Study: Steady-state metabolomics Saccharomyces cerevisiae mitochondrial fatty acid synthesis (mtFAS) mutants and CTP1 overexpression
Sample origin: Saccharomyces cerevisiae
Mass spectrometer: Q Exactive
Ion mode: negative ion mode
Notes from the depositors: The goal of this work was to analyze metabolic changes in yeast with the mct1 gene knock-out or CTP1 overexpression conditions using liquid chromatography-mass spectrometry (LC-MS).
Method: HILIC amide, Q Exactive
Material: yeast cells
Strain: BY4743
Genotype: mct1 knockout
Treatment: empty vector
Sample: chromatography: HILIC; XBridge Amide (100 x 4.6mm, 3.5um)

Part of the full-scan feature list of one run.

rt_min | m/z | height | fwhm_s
3.05 | 106.045 | 4.8e6 | 2
3.05 | 148.063 | 3.0e6 | 22
3.05 | 106.037 | 2.6e6 | 1
3.09 | 82.030 | 6.3e6 | 2
3.09 | 214.110 | 2.7e6 | 6
3.11 | 131.072 | 7.9e6 | 9
3.11 | 134.895 | 7.3e6 | 1
3.14 | 134.036 | 1.9e7 | 29
3.14 | 124.052 | 1.6e7 | 30
3.14 | 123.057 | 9.2e6 | 66
3.14 | 82.030 | 7.1e6 | 3
3.14 | 82.041 | 6.9e6 | 11
3.14 | 110.036 | 6.3e6 | 24
3.14 | 81.046 | 4.5e6 | 11
3.14 | 133.060 | 3.0e6 | 41
3.14 | 125.036 | 2.7e6 | 37
3.14 | 116.051 | 3.5e6 | 8
3.14 | 128.018 | 2.6e6 | 9
3.15 | 133.052 | 1.5e7 | 2
3.16 | 241.084 | 3.4e6 | 27
3.16 | 176.083 | 2.7e6 | 34
3.16 | 336.045 | 2.6e6 | 6
3.16 | 242.105 | 2.5e6 | 3
3.17 | 101.061 | 3.7e6 | 3
3.17 | 133.052 | 1.2e7 | 2
3.18 | 126.002 | 3.5e6 | 13
3.20 | 133.052 | 1.2e7 | 3
3.20 | 81.046 | 3.9e6 | 8
3.20 | 134.895 | 6.6e6 | 2
3.20 | 136.892 | 2.4e6 | 3
3.21 | 120.021 | 6.3e6 | 2
3.21 | 121.028 | 2.9e6 | 2
3.21 | 82.030 | 6.5e6 | 6
3.21 | 552.331 | 4.4e6 | 4
3.21 | 580.326 | 2.9e6 | 4
3.24 | 204.089 | 3.2e6 | 73
3.24 | 191.094 | 3.0e6 | 16
3.24 | 342.088 | 1.9e7 | 4
3.24 | 87.009 | 1.1e7 | 23
3.24 | 339.088 | 6.1e6 | 4
